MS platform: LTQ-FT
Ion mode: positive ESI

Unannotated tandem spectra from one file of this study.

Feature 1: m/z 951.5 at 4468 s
476.2: 1.000
335.3: 0.300
477.3: 0.171
336.3: 0.053
458.2: 0.016

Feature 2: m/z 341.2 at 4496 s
323.2: 1.000
305.2: 0.041
299.2: 0.036
247.2: 0.034
295.3: 0.031
277.4: 0.028
245.2: 0.027
135.1: 0.025
169.2: 0.023
331.6: 0.022
107.0: 0.018
157.0: 0.017
324.2: 0.016
197.1: 0.016
173.1: 0.015
341.1: 0.015
205.2: 0.015
279.6: 0.014
189.1: 0.014
257.0: 0.013
183.1: 0.012
109.0: 0.012
175.2: 0.012
287.3: 0.011
281.6: 0.010

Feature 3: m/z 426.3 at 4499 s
408.3: 1.000
407.6: 0.127
285.4: 0.126
152.1: 0.070
390.4: 0.058
307.3: 0.029
379.7: 0.025

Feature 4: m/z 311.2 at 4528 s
293.2: 1.000
269.2: 0.057
267.1: 0.051
135.1: 0.048
253.3: 0.046
175.3: 0.046
251.3: 0.037
219.6: 0.026
160.0: 0.020
282.1: 0.013
283.0: 0.010

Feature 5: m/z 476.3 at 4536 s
458.3: 1.000
335.4: 0.531
415.3: 0.069
261.2: 0.052
243.2: 0.016
433.2: 0.011

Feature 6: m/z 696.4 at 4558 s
617.6: 1.000
359.3: 0.415
536.6: 0.169
359.9: 0.112
278.4: 0.057
440.3: 0.027
337.3: 0.017
455.3: 0.016
630.3: 0.013
521.8: 0.013

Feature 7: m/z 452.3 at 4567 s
311.3: 1.000
434.3: 0.055

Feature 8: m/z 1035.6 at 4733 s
518.3: 1.000
500.4: 0.312
519.4: 0.230
701.3: 0.158
501.5: 0.077
532.3: 0.057
702.2: 0.039
976.5: 0.025
533.4: 0.024
642.4: 0.012

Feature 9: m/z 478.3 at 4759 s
337.3: 1.000
460.2: 0.055

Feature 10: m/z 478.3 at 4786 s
337.3: 1.000
460.3: 0.051

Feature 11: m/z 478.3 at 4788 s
337.3: 1.000
460.3: 0.061

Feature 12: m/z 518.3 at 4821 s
500.4: 1.000
184.0: 0.199

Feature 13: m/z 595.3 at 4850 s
335.3: 1.000
577.2: 0.314
559.4: 0.086
317.3: 0.053
243.2: 0.019
261.0: 0.018
558.7: 0.016

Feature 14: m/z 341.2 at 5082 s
323.2: 1.000
247.3: 0.060
121.0: 0.038
231.2: 0.032
299.4: 0.031
245.2: 0.030
169.0: 0.028
305.2: 0.021
292.2: 0.021
259.1: 0.016
147.1: 0.014
203.1: 0.014
106.9: 0.012
175.1: 0.012
157.0: 0.011
239.5: 0.011
135.1: 0.011
279.2: 0.010

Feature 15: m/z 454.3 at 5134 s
436.2: 1.000
313.3: 0.372
393.3: 0.028

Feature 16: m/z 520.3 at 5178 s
502.4: 1.000
184.1: 0.762

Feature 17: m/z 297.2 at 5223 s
279.2: 1.000
239.2: 0.132
197.0: 0.078
237.2: 0.065
211.2: 0.041
251.3: 0.039
221.2: 0.033
261.2: 0.033
183.1: 0.025
225.1: 0.024
185.2: 0.021
233.2: 0.021
138.9: 0.021
193.0: 0.020
288.0: 0.020
153.0: 0.019
199.0: 0.018
223.3: 0.017
213.2: 0.016
123.0: 0.015
209.2: 0.012
227.3: 0.011
219.1: 0.011
195.3: 0.011
95.0: 0.010

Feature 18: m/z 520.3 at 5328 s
502.4: 1.000
184.0: 0.211

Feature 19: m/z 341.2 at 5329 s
323.2: 1.000
247.3: 0.058
341.3: 0.025
299.4: 0.018
295.5: 0.017
145.1: 0.015
157.2: 0.011
168.9: 0.011

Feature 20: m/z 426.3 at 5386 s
408.3: 1.000
409.3: 0.519
407.7: 0.393
390.6: 0.259
282.5: 0.175
330.2: 0.151
360.6: 0.148
364.6: 0.130
333.4: 0.129
328.3: 0.126
295.3: 0.124
320.4: 0.120
356.3: 0.104
377.3: 0.103
252.0: 0.101
353.2: 0.101
417.2: 0.091
373.2: 0.080
365.5: 0.078
382.3: 0.074
134.8: 0.073
326.0: 0.073
354.5: 0.072
243.2: 0.069
378.2: 0.067
141.0: 0.056
381.5: 0.047
214.2: 0.045

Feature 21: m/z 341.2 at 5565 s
323.2: 1.000
211.0: 0.064
169.0: 0.062
121.0: 0.060
143.0: 0.050
172.9: 0.044
341.6: 0.043
163.3: 0.038
187.1: 0.036
191.4: 0.033
277.6: 0.029
295.3: 0.028
247.2: 0.025
159.1: 0.024
107.0: 0.022
116.9: 0.020
242.9: 0.019
197.1: 0.018
280.3: 0.016
182.7: 0.016
231.2: 0.016
307.0: 0.015
299.4: 0.014
245.5: 0.014
228.9: 0.013
297.1: 0.012
271.1: 0.011
201.5: 0.011

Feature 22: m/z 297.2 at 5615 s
279.2: 1.000
239.1: 0.085
255.2: 0.035
237.2: 0.031
139.0: 0.030
221.2: 0.027
261.2: 0.026
197.0: 0.023
225.3: 0.022
153.0: 0.022
210.9: 0.018
203.2: 0.013
251.1: 0.013
154.7: 0.012
241.5: 0.012
122.9: 0.011
181.2: 0.011

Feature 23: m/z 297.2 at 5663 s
279.2: 1.000
211.1: 0.060
239.0: 0.060
139.0: 0.058
153.1: 0.030
253.4: 0.029
255.2: 0.029
197.0: 0.022
237.1: 0.019
261.3: 0.018
161.1: 0.014
118.9: 0.013
141.1: 0.011
228.8: 0.011
170.4: 0.011
167.2: 0.010

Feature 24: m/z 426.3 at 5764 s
408.3: 1.000
391.0: 0.094
245.4: 0.089
380.7: 0.085
380.1: 0.082
389.9: 0.078
337.4: 0.071
357.3: 0.071
335.3: 0.064
229.3: 0.055
407.4: 0.054
394.6: 0.046
385.0: 0.045
332.4: 0.039
172.9: 0.035
281.1: 0.035
400.1: 0.035
381.4: 0.035
147.0: 0.034
121.0: 0.034
259.5: 0.033
411.0: 0.030
334.1: 0.029
393.6: 0.028
232.7: 0.027
377.3: 0.027
208.1: 0.027
135.1: 0.026

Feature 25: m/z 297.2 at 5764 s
279.2: 1.000
239.2: 0.124
196.9: 0.081
261.1: 0.034
211.0: 0.026
221.1: 0.023
253.2: 0.020
237.3: 0.018
139.0: 0.018
153.1: 0.017
251.1: 0.014

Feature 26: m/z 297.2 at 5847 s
279.2: 1.000
239.3: 0.204
197.0: 0.132
139.0: 0.102
261.0: 0.043
237.1: 0.039
253.1: 0.028
221.2: 0.024
255.3: 0.022
211.2: 0.022
243.3: 0.016
280.3: 0.016
251.3: 0.015
254.4: 0.015
137.1: 0.013
183.2: 0.012
94.7: 0.012
201.3: 0.011
141.1: 0.011
207.2: 0.011
116.7: 0.010
178.9: 0.010

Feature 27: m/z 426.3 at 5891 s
408.3: 1.000
395.4: 0.221
338.9: 0.158
283.0: 0.122
342.4: 0.113
281.5: 0.111
209.4: 0.093
314.5: 0.072
415.8: 0.071
151.2: 0.063
409.4: 0.057
167.2: 0.057
391.1: 0.057
390.3: 0.056
377.0: 0.053
332.1: 0.052
139.0: 0.049
131.3: 0.046
273.3: 0.046
289.2: 0.042
179.1: 0.042
326.9: 0.042
265.4: 0.041
189.3: 0.040
340.9: 0.040
337.4: 0.037
293.6: 0.036
398.5: 0.034

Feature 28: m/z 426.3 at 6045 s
408.3: 1.000
409.3: 0.504
390.3: 0.252
366.5: 0.176
395.3: 0.125
339.4: 0.120
357.3: 0.119
378.2: 0.110
295.0: 0.093
412.2: 0.089
288.1: 0.089
203.2: 0.086
317.2: 0.083
342.2: 0.079
170.8: 0.078
224.2: 0.077
217.0: 0.069
377.2: 0.068
341.6: 0.064
407.1: 0.064
306.2: 0.059
209.0: 0.054
391.1: 0.054
169.1: 0.051
364.1: 0.050
139.1: 0.047
291.1: 0.045
245.3: 0.044

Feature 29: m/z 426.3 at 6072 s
408.3: 1.000
407.5: 0.322
409.4: 0.244
339.3: 0.194
390.2: 0.149
357.1: 0.131
394.0: 0.115
374.9: 0.095
303.3: 0.091
253.6: 0.090
351.3: 0.088
305.0: 0.088
281.3: 0.085
391.5: 0.083
321.3: 0.082
187.3: 0.058
341.2: 0.057
166.8: 0.048
183.1: 0.047
358.8: 0.047
347.1: 0.047
365.4: 0.046
295.1: 0.043
241.2: 0.043
355.1: 0.042
319.2: 0.040
377.1: 0.040
172.9: 0.036

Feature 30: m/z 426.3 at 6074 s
408.3: 1.000
377.2: 0.528
391.0: 0.344
407.5: 0.281
409.8: 0.162
282.1: 0.145
272.2: 0.118
295.3: 0.108
390.4: 0.097
397.4: 0.096
372.1: 0.087
356.2: 0.086
423.8: 0.085
382.1: 0.079
245.2: 0.070
263.3: 0.066
367.6: 0.060
380.4: 0.058
342.3: 0.057
196.9: 0.057
359.2: 0.054
173.0: 0.051
178.0: 0.048
379.1: 0.043
254.3: 0.039
339.2: 0.038
357.1: 0.036
333.5: 0.032
